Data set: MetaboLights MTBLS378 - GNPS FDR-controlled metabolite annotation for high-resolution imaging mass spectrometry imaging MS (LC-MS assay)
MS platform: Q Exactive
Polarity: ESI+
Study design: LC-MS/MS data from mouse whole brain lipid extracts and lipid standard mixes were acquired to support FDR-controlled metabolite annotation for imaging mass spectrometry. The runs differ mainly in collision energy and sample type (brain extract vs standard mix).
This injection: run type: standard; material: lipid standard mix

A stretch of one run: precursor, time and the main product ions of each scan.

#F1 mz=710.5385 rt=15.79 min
(53.9103,6) (183.9057,6) (184.0742,37) (195.1385,12) (213.1484,8) (351.2528,8) (531.4047,100) (532.4160,8) (615.4958,42) (659.5088,11) (710.5485,48)

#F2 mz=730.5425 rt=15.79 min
(104.1076,5) (184.0739,28) (239.0926,7) (257.1023,16) (275.2199,4) (369.2274,32) (429.2455,16) (481.3533,16) (527.3264,6) (541.3737,68) (583.3843,6) (652.4818,6) (653.4954,100) (730.5515,27)

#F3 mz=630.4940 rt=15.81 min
(184.0743,8) (241.0720,9) (297.1335,18) (315.1443,23) (371.2067,72) (427.2694,83) (483.3320,100) (501.3421,2) (539.3943,66) (613.4677,90) (630.4921,13)

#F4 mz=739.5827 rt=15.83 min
(90.0921,9) (184.0733,6) (295.1719,2) (308.1492,23) (326.1600,17) (438.2853,58) (492.3755,4) (531.4052,2) (532.4083,16) (550.4106,100) (662.5361,51) (677.5527,4) (722.5607,10) (739.5822,95)

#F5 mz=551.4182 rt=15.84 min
(89.9191,2) (334.3297,2) (390.3754,4) (408.3849,43) (439.2891,5) (488.3503,100) (495.2702,3) (506.3611,96) (551.4139,7)

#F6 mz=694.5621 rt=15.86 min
(128.1437,4) (168.1746,2) (227.1277,2) (229.1438,3) (259.2057,2) (277.2163,7) (337.2737,19) (351.2532,17) (491.3734,75) (525.4404,2) (531.4050,73) (536.4319,3) (606.4744,2) (613.4832,13) (615.4988,8) (631.4937,7) (676.5516,25) (694.5624,100)

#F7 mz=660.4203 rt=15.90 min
(184.0739,17) (360.2261,2) (456.8735,2) (615.4995,2) (649.8810,2) (660.4232,100)

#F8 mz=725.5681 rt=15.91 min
(250.1477,4) (294.1336,43) (312.1442,12) (354.1561,5) (406.2580,13) (424.2699,26) (466.2810,15) (536.3952,100) (578.4050,6) (648.5194,16) (708.5444,7) (725.5707,37)

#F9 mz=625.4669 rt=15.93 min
(209.0811,3) (253.0708,45) (271.0814,15) (309.1334,38) (327.1441,14) (383.2067,100) (439.2695,12) (453.3206,2) (495.3321,35) (551.3974,2) (625.4672,2)

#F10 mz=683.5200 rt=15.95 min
(59.0613,66) (184.0736,11) (312.1076,62) (341.2112,6) (357.0805,6) (359.8069,6) (424.2320,100) (518.0057,6) (536.3558,29) (546.7697,7) (666.4965,69)

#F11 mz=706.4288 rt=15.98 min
(184.0734,65) (185.0772,3) (566.3064,1) (670.4092,7) (672.4244,29) (688.4196,64) (688.5684,4) (689.4207,2) (706.4254,100)

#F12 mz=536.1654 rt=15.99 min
(66.0623,3) (132.8675,3) (281.0539,4) (299.0636,6) (313.8300,3) (503.1111,7) (519.1393,29) (536.1660,100)

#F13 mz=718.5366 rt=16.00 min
(184.0736,31) (185.0776,4) (419.2552,4) (602.5219,8) (603.5349,100) (620.5324,18) (701.5126,5)

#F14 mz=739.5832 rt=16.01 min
(184.0734,2) (308.1492,34) (326.1593,5) (420.2743,11) (438.2851,17) (480.2959,12) (550.4105,100) (592.4205,8) (662.5361,23) (722.5571,21) (739.5885,32)

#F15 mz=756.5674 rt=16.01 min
(85.0769,10) (131.0824,9) (172.0132,2) (184.0749,11) (283.1205,4) (340.6784,2) (353.8524,2) (395.2448,15) (507.3680,15) (567.3944,9) (679.5220,13) (723.7147,3) (739.5353,3) (756.5594,100)

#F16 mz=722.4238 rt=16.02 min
(53.9634,1) (74.0974,5) (79.0661,1) (82.0246,1) (104.1075,1) (184.0734,18) (308.1489,23) (326.1642,1) (420.2800,3) (438.2870,5) (550.4116,23) (566.3133,6) (622.3408,2) (659.5076,2) (688.4241,2) (704.4164,8) (704.5460,2) (722.4256,100)

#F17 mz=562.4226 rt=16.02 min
(69.1031,3) (90.0813,3) (171.1089,3) (289.7017,3) (320.1485,27) (337.9661,3) (338.1593,18) (424.9486,3) (433.3327,22) (450.2853,11) (464.4454,35) (486.5018,3) (489.3935,32) (544.4136,100)

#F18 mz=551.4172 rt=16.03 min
(71.0864,3) (181.0503,8) (209.0824,4) (253.0708,100) (256.8578,2) (271.0828,7) (308.1485,23) (309.1301,62) (326.1623,3) (327.1433,90) (408.3834,24) (439.2704,20) (488.3503,77) (506.3614,68) (551.4100,7)

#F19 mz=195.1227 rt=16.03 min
(66.9041,5) (69.0132,5) (89.0603,100) (133.0858,49) (162.8246,7) (195.1225,37)

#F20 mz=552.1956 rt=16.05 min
(135.9308,4) (136.9584,4) (137.9388,4) (156.0478,4) (174.1155,4) (237.0804,18) (253.0706,52) (254.0745,27) (299.0631,6) (309.1340,21) (310.1372,19) (327.1432,27) (328.1473,37) (371.1010,44) (440.2724,6) (445.1227,8) (489.3544,42) (499.8759,4) (503.1060,37) (506.3562,5) (507.3621,20) (517.1629,17) (535.1735,100)

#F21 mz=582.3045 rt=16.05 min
(184.0737,14) (207.9240,4) (244.8813,3) (247.1658,3) (294.1280,3) (404.9907,3) (497.7721,3) (572.8723,4) (582.3052,100)

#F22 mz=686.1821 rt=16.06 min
(184.0740,7) (239.0957,2) (475.0043,4) (549.0204,4) (563.0737,19) (579.1062,33) (597.1161,6) (637.0972,9) (640.5160,22) (641.5195,15) (651.1455,76) (669.1564,100)

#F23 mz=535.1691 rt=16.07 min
(128.0221,3) (140.0490,3) (151.0036,3) (221.0842,9) (239.0952,39) (295.1037,4) (299.0633,14) (345.7928,4) (355.0723,4) (415.0406,7) (429.0888,6) (517.1603,84) (535.1712,100)

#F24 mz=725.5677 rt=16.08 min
(250.1454,4) (294.1335,36) (312.1442,36) (406.2587,14) (424.2695,49) (466.2856,4) (536.3950,100) (648.5209,39) (708.5442,4) (725.5688,41)

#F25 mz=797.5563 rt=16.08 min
(184.0735,48) (685.5651,100) (797.5542,55)

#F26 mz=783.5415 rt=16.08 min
(184.0735,28) (264.0398,100) (765.5326,3) (783.5421,67)

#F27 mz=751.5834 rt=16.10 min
(184.0736,4) (320.1493,26) (338.1599,12) (432.2746,7) (450.2853,51) (492.2957,3) (562.4107,100) (604.4201,2) (674.5362,48) (734.5576,10) (751.5861,46)

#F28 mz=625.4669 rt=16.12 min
(184.0737,3) (211.0605,32) (229.0711,16) (253.0708,74) (271.0825,9) (309.1337,46) (323.1857,4) (327.1436,70) (341.1961,17) (372.1030,2) (383.2065,72) (439.2693,100) (453.3207,18) (495.3319,27) (551.3954,21) (565.4466,4) (625.4620,2)

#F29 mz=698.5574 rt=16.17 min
(59.0613,42) (60.0817,34) (71.0441,3) (74.0971,33) (101.8597,3) (184.0740,15) (194.9899,4) (267.0338,4) (355.1272,4) (698.5548,100)

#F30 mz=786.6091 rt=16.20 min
(184.0735,27) (194.7724,2) (264.0402,11) (266.0436,4) (369.1540,3) (499.2909,7) (501.8607,2) (611.4089,7) (786.6176,100)

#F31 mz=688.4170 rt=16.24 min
(71.0591,3) (71.0630,16) (87.0150,1) (111.8645,1) (118.0130,1) (128.0432,1) (143.8663,1) (184.0740,7) (187.0625,1) (581.1031,3) (688.4199,100)

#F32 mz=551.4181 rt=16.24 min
(104.9431,3) (169.1221,3) (184.0154,4) (253.0716,16) (309.1335,7) (327.1436,27) (338.8929,4) (408.3831,34) (439.2688,6) (488.3500,100) (506.3611,88)

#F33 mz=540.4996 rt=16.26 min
(90.9459,16) (202.9666,17) (327.2018,100) (372.4201,18) (379.4235,22) (470.2807,19) (522.4884,84) (523.4236,25)

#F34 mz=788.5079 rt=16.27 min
(136.0432,4) (184.0737,100) (202.9234,5) (451.4465,6) (678.3129,5) (708.0129,5) (723.6432,6) (788.5015,55)

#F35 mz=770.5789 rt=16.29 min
(75.0837,2) (184.0732,26) (256.7291,2) (325.0925,33) (381.1543,57) (399.1667,3) (437.2173,13) (493.2784,13) (511.2894,28) (549.3433,10) (567.3563,9) (623.4155,100) (679.4799,22) (723.0060,3) (744.4355,3) (753.5482,33) (770.5789,13)

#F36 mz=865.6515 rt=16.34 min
(97.9074,5) (162.8376,5) (184.0737,100) (185.0767,7) (225.1231,5) (352.2102,5) (476.2285,44) (532.2920,32) (546.3337,8) (588.3513,21) (589.7792,6) (606.3638,44) (662.4265,48) (676.4729,23) (718.4894,73) (723.6217,8) (774.5463,32) (788.6040,11) (847.5453,6) (848.6156,32)

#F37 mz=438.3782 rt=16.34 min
(93.9808,2) (239.1492,100) (303.7086,3) (421.2747,6) (421.3531,55) (438.3790,36)

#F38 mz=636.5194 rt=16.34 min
(264.1231,42) (282.1338,100) (394.2590,48) (506.3853,11) (521.4583,14) (524.3946,3) (636.5269,5)

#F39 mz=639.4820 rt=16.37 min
(225.0758,51) (243.0865,32) (337.2012,11) (355.2115,91) (467.3372,100) (579.4624,19)

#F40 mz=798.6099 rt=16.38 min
(92.0389,1) (106.0665,1) (113.0733,1) (184.0735,22) (185.0779,1) (229.9602,1) (325.0937,3) (381.1551,5) (399.1698,1) (437.2153,1) (493.2820,1) (511.2893,7) (623.4161,11) (686.5685,29) (686.7560,1) (753.5464,2) (780.5505,5) (798.6093,100)
